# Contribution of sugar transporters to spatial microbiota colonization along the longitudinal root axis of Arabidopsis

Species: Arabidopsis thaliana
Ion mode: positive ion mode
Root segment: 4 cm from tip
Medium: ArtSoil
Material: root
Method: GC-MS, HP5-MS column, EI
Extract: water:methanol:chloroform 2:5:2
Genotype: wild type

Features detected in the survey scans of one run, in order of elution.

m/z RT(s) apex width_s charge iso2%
71.051 426 9.2e3 1 - -
101.045 426 5.5e3 1 - -
129.077 426 3.4e3 1 - -
75.107 426 5.1e3 12 - -
117.076 427 4.6e3 1 - -
137.065 428 4.7e3 2 - -
86.099 429 2.9e4 1 1 -
152.058 429 5.0e3 2 1 -
91.057 429 3.1e3 2 - -
269.006 430 4.6e3 1 - -
355.083 430 2.7e4 1 1 24
267.009 430 2.3e4 1 - -
356.083 430 1.0e4 1 - -
268.009 430 6.2e3 2 - -
85.043 431 4.3e3 6 - -
117.074 433 5.7e3 2 - -
191.098 433 5.1e3 1 1 10
157.073 434 8.0e3 1 1 -
201.136 435 3.0e3 2 - -
187.121 436 1.4e4 1 1 5
129.042 436 4.2e3 2 - -
117.040 436 1.3e4 1 - -
355.083 438 1.3e4 1 - -
356.083 438 5.3e3 2 - -
267.009 438 1.2e4 1 1 21
195.114 441 4.4e3 1 1 -
165.066 441 1.6e4 1 1 6
106.069 441 6.6e3 1 - -
178.074 441 3.0e3 1 - -
89.044 443 3.5e3 2 - -
70.068 443 1.9e4 2 1 -
284.059 444 1.1e4 1 - -
149.061 444 2.7e4 2 - -
248.997 444 2.6e4 1 1 26
207.039 444 2.2e4 2 1 16
86.099 444 1.6e4 1 1 -
131.041 444 1.0e4 15 1 -
191.008 444 9.4e3 1 1 29
205.026 444 4.6e3 2 - -
133.049 444 4.2e3 1 - -
150.059 444 3.4e3 2 - -
353.103 444 3.4e3 1 1 25
117.025 444 3.3e3 2 - -
299.075 444 3.1e3 1 1 17
69.072 444 6.5e3 3 - -
187.158 444 3.2e3 2 - -
109.105 445 5.3e3 2 1 -
67.056 445 6.4e3 2 - -
97.104 445 6.3e3 2 1 -
68.063 445 4.2e3 2 - -
355.083 445 4.2e3 1 1 20
115.007 446 4.5e3 2 - -
133.053 447 2.5e4 1 - -
211.035 447 2.3e4 1 1 -
256.080 447 1.9e4 1 1 10
195.012 447 1.6e4 1 1 -
133.019 447 1.4e4 1 - -
134.999 447 1.4e4 1 1 -
98.010 447 1.2e4 1 - -
89.044 447 6.4e3 1 1 -
119.002 447 3.8e3 2 - -
151.037 447 3.7e3 1 - -
120.988 447 3.5e3 1 - -
136.989 447 3.1e3 2 - -
135.047 447 4.8e3 2 - -
130.073 451 1.1e4 30 - -
355.082 451 4.5e3 2 1 23
267.010 451 3.7e3 1 - -
184.047 451 2.3e4 1 1 4
134.048 451 1.9e4 2 1 4
110.025 451 8.1e3 1 1 -
187.096 451 3.1e3 1 - -
131.047 453 8.9e3 1 - -
61.025 453 1.7e4 1 - -
120.077 453 4.6e3 1 - -
107.054 453 3.8e3 1 - -
64.014 453 3.2e3 2 - -
130.059 453 2.7e4 1 - -
99.041 453 2.6e4 1 - -
162.082 453 2.0e4 1 1 9
171.083 453 1.8e4 1 - -
72.041 453 1.7e4 1 - -
102.072 453 1.7e4 2 - -
100.010 453 1.3e4 1 - -
116.050 453 1.2e4 1 - -
101.060 453 8.8e3 1 - -
105.065 453 8.3e3 1 - -
189.094 453 8.0e3 1 - -
176.099 453 7.3e3 1 - -
100.058 453 7.2e3 1 - -
70.025 453 6.0e3 1 - -
71.023 453 5.6e3 1 - -
172.090 453 4.7e3 1 - -
113.029 453 4.4e3 2 - -
147.179 453 4.2e3 10 - -
119.039 453 4.1e3 2 - -
157.067 453 4.1e3 1 - -
85.027 453 4.1e3 1 - -
69.960 453 3.8e3 1 - -
204.117 453 3.4e3 1 - -
190.110 453 3.2e3 1 - -
118.051 453 3.0e3 1 - -
211.009 454 1.8e4 1 - -
253.056 454 5.0e3 1 - -
216.094 456 6.1e3 2 - -
188.099 456 7.4e3 2 1 -
216.096 456 6.1e3 2 1 15
172.068 456 6.1e3 1 - -
117.076 456 3.7e3 1 - -
85.104 456 5.4e3 1 - -
71.088 457 1.1e4 1 1 -
70.079 457 3.1e3 1 - -
131.088 465 3.2e3 1 - -
71.088 466 3.3e3 2 - -
117.076 467 7.5e3 2 - -
63.009 468 2.7e4 1 - -
130.073 468 2.7e4 2 - -
72.041 468 2.5e4 1 - -
60.027 468 2.3e4 1 - -
116.057 468 2.0e4 1 - -
76.027 468 1.7e4 2 - -
91.038 468 1.7e4 1 - -
127.027 468 1.2e4 2 - -
143.019 468 1.0e4 1 1 -
88.022 468 9.9e3 1 - -
64.014 468 8.1e3 1 - -
131.076 468 7.5e3 1 - -
70.023 468 7.1e3 2 - -
109.019 468 6.1e3 1 - -
100.025 468 6.0e3 1 - -
232.051 468 5.8e3 1 - -
119.053 468 4.2e3 1 - -
195.045 468 1.5e4 1 1 -
107.022 468 1.5e4 1 - -
108.029 468 1.3e4 2 - -
61.014 468 1.2e4 1 - -
126.020 468 7.0e3 2 - -
81.000 468 6.6e3 1 - -
200.078 468 6.1e3 1 1 -
227.065 468 5.5e3 1 - -
120.036 468 4.4e3 1 - -
88.057 468 3.7e3 2 - -
71.032 468 3.7e3 1 - -
86.038 468 3.4e3 1 - -
158.068 468 3.0e3 2 - -
215.154 469 3.3e3 1 - -
369.135 470 2.7e4 1 1 24
265.029 470 8.9e3 1 1 25
248.997 470 6.9e3 1 1 -
207.040 471 7.6e3 2 1 16
117.039 471 4.9e3 2 - -
71.088 471 3.2e3 2 - -
71.089 472 3.0e3 1 - -
78.030 472 9.1e3 22 - -
218.118 472 5.4e3 1 - -
145.127 473 3.3e3 2 - -
169.038 474 7.3e3 1 - -
169.038 477 6.5e3 1 - -
227.124 478 5.0e3 1 1 -
159.125 479 4.3e3 1 1 7
171.083 482 2.6e4 2 1 -
248.998 482 2.3e4 1 - -
207.040 482 2.1e4 2 - -
74.048 482 1.8e4 2 - -
173.065 482 1.1e4 1 1 -
66.023 482 9.5e3 2 - -
146.087 482 8.8e3 1 - -
191.009 482 7.6e3 2 - -
132.039 482 7.5e3 1 - -
133.047 482 7.4e3 2 - -
249.998 482 6.4e3 1 - -
251.003 482 5.8e3 1 1 -
208.040 482 4.7e3 1 - -
100.025 482 4.7e3 2 - -
205.026 482 4.3e3 1 - -
285.059 482 3.6e3 1 1 -
209.035 482 3.6e3 1 1 -
115.008 482 3.3e3 2 - -
353.102 482 3.1e3 1 1 -
131.041 483 1.8e4 2 - -
99.041 483 9.5e3 2 - -
150.059 483 5.9e3 1 - -
130.065 483 8.0e3 3 - -
233.110 483 4.2e3 1 1 13
86.045 484 6.0e3 2 - -
110.025 484 5.6e3 2 1 -
155.049 484 5.2e3 1 - -
221.093 486 3.4e3 1 - -
71.088 486 3.3e3 2 - -
100.025 487 3.2e3 2 - -
248.087 488 3.4e3 1 1 -
180.091 489 1.3e4 2 1 7
106.069 489 1.2e4 2 - -
131.092 489 9.2e3 2 1 -
101.046 489 7.2e3 1 - -
117.077 489 1.8e4 1 - -
116.069 489 8.6e3 1 - -
127.065 489 4.3e3 1 - -
100.079 490 7.9e3 2 - -
89.045 490 6.8e3 2 - -
194.083 492 6.4e3 1 1 -
193.076 492 3.4e3 1 - -
110.025 492 1.1e4 2 1 -
336.059 492 5.8e3 1 1 10
71.088 494 5.3e3 2 - -
78.030 495 8.5e3 4 - -
217.080 495 6.0e3 1 1 -
65.041 497 5.0e3 2 - -
105.073 497 3.1e3 2 - -
190.179 497 1.3e4 2 1 -
91.057 497 8.3e3 1 1 -
64.032 497 4.7e3 1 - -
115.058 497 4.3e3 2 - -
117.073 497 3.9e3 1 - -
131.085 497 3.6e3 1 - -
119.089 497 3.2e3 1 1 -
132.088 499 2.4e4 1 1 -
130.036 499 3.2e3 1 - -
144.053 499 5.0e3 1 - -
85.104 500 8.4e3 1 1 -
71.088 500 7.8e3 2 - -
69.072 500 3.3e3 2 - -
129.042 500 7.5e3 2 - -
131.050 500 7.4e3 1 - -
117.041 500 2.5e4 1 - -
201.138 500 2.2e4 1 1 5
67.056 500 3.3e3 2 - -
228.074 501 8.4e3 2 - -
184.047 501 4.8e3 2 1 -
110.025 502 4.4e3 2 - -
131.092 502 7.6e3 1 - -
103.024 503 5.0e3 2 - -
186.101 503 4.5e3 1 1 -
131.090 505 3.3e3 1 - -
130.067 506 5.6e3 1 - -
86.045 507 1.9e4 2 1 -
100.061 507 1.7e4 1 - -
131.043 507 7.4e3 1 - -
133.054 507 7.4e3 1 - -
262.157 507 4.8e3 2 1 18
259.089 507 4.5e3 1 - -
158.142 510 1.8e4 1 1 4
69.072 511 5.9e3 2 - -
84.095 511 3.4e3 1 - -
71.088 511 2.4e4 1 - -
85.104 511 1.5e4 2 1 -
70.080 511 5.2e3 2 - -
83.088 511 3.8e3 2 - -
78.031 511 1.1e4 15 - -
130.078 512 2.0e4 1 - -
373.104 512 1.6e4 1 1 22
191.303 512 1.2e4 1 - -
133.264 512 1.2e4 1 - -
133.299 512 9.4e3 1 - -
241.056 512 3.7e3 2 - -
147.446 512 3.4e3 1 - -
152.040 512 2.9e4 1 - -
116.068 512 2.6e4 1 - -
153.021 512 2.6e4 1 - -
210.033 512 2.5e4 1 - -
71.033 512 2.4e4 1 - -
136.002 512 2.4e4 1 - -
196.995 512 2.4e4 1 1 -
113.041 512 2.3e4 1 1 -
166.970 512 2.3e4 1 - -
228.047 512 2.2e4 1 - -
76.033 512 2.1e4 2 - -
70.026 512 2.0e4 1 - -
122.973 512 2.0e4 1 - -
106.973 512 2.0e4 1 - -
85.049 512 2.0e4 1 1 -
60.034 512 1.9e4 1 - -
318.105 512 1.8e4 1 1 -
145.056 512 1.8e4 1 - -
223.087 512 1.7e4 1 - -
87.065 512 1.7e4 1 - -
91.057 512 1.5e4 1 1 -
181.964 512 1.4e4 1 - -
174.095 512 1.4e4 1 - -
239.077 512 1.4e4 1 1 -
120.002 512 1.3e4 1 - -
196.004 512 1.3e4 1 - -
165.058 512 1.3e4 1 - -
128.070 512 1.3e4 1 - -
229.041 512 1.2e4 1 - -
103.975 512 1.1e4 1 - -
101.002 512 1.0e4 1 - -
175.013 512 9.6e3 1 - -
263.141 512 9.4e3 1 - -
175.988 512 9.3e3 1 - -
90.947 512 8.7e3 1 - -
66.024 512 8.7e3 2 - -
179.982 512 8.6e3 1 - -
160.994 512 8.4e3 1 - -
137.980 512 8.4e3 1 - -
165.976 512 8.3e3 1 - -
287.050 512 7.8e3 1 - -
101.999 512 7.7e3 1 - -
162.059 512 7.6e3 1 - -
87.028 512 7.6e3 2 - -
154.995 512 7.4e3 2 - -
163.976 512 7.0e3 1 - -
138.988 512 6.9e3 2 - -
251.995 512 6.8e3 1 - -
104.001 512 6.4e3 1 - -
126.003 512 6.1e3 1 - -
99.030 512 6.1e3 1 - -
238.987 512 6.0e3 1 - -
308.971 512 5.9e3 2 - -
306.966 512 5.9e3 2 - -
121.989 512 5.4e3 2 - -
78.992 512 5.3e3 1 - -
105.984 512 4.7e3 1 - -
88.035 512 4.5e3 2 - -
237.061 512 4.5e3 1 - -
158.981 512 4.2e3 1 - -
106.020 512 4.1e3 1 - -
214.007 512 4.1e3 2 - -
62.014 512 4.0e3 1 - -
154.016 512 4.0e3 2 - -
198.980 512 3.9e3 1 - -
224.073 512 3.9e3 1 - -
387.156 512 3.8e3 1 - -
83.034 512 3.7e3 1 - -
60.003 512 3.5e3 2 - -
96.009 512 3.4e3 1 - -
73.397 512 3.3e3 1 - -
314.655 512 3.2e3 1 - -
147.418 512 3.1e3 1 - -
264.141 512 3.0e3 2 - -
148.179 512 2.5e4 2 - -
86.978 512 9.3e3 2 - -
107.016 512 7.3e3 1 - -
297.067 512 5.9e3 1 - -
63.003 512 4.8e3 1 - -
241.060 512 3.6e3 1 - -
282.047 512 3.3e3 1 - -
319.408 512 3.0e3 1 - -
108.958 512 4.5e3 2 - -
175.066 515 5.7e3 1 1 -
71.088 516 5.8e3 2 1 -
85.104 516 4.4e3 1 1 -
181.014 517 6.2e3 1 - -
154.998 517 5.6e3 1 1 4
228.074 519 4.0e3 1 - -
184.048 519 3.0e3 7 1 -
71.088 520 4.7e3 2 1 -
183.054 520 3.2e3 1 - -
341.031 521 8.5e3 1 1 21
429.104 521 4.0e3 2 - -
231.095 522 5.8e3 1 - -
78.031 522 1.2e4 19 - -
180.055 522 1.8e4 1 1 5
136.062 522 1.3e4 2 1 5
106.032 522 4.9e3 2 - -
181.051 524 3.1e3 2 - -
130.073 524 1.5e4 2 - -
158.141 524 1.1e4 1 1 -
117.076 524 1.0e4 1 - -
219.119 524 9.1e3 1 1 -
146.103 524 4.8e3 2 - -
132.052 524 3.3e3 1 - -
71.088 525 5.0e3 2 - -
102.076 526 4.4e3 1 - -
142.109 527 7.1e3 1 1 -
341.029 528 1.1e4 2 1 24
429.105 528 5.7e3 2 1 38
324.999 528 3.2e3 2 - -
341.031 528 1.0e4 2 1 26
69.072 528 3.7e3 2 - -
71.088 529 3.4e3 2 - -
85.104 529 3.2e3 2 - -
86.046 533 1.3e4 1 1 -
276.136 533 7.4e3 1 1 15
100.061 533 6.5e3 1 - -
248.141 534 2.1e4 1 1 14
130.068 534 4.2e3 2 - -
69.072 534 3.4e3 2 - -
133.051 534 6.6e3 2 - -
131.040 534 1.0e4 3 1 -
150.059 534 5.8e3 2 - -
218.122 534 3.1e3 1 - -
172.061 534 1.5e4 1 - -
129.041 534 1.2e4 1 - -
133.019 534 6.7e3 1 - -
173.068 534 6.6e3 1 - -
61.013 534 5.0e3 2 - -
72.041 534 3.8e3 2 - -
113.045 534 3.2e3 2 - -
207.040 538 1.6e4 2 1 16
310.982 538 9.5e3 1 1 25
345.027 538 8.8e3 1 - -
433.101 538 8.3e3 2 1 -
191.008 538 7.6e3 1 - -
250.981 538 6.8e3 2 - -
413.072 538 6.1e3 1 1 34
267.010 538 5.9e3 2 1 -
294.951 538 5.6e3 1 1 -
248.997 538 4.9e3 2 1 -
133.049 538 3.8e3 2 - -
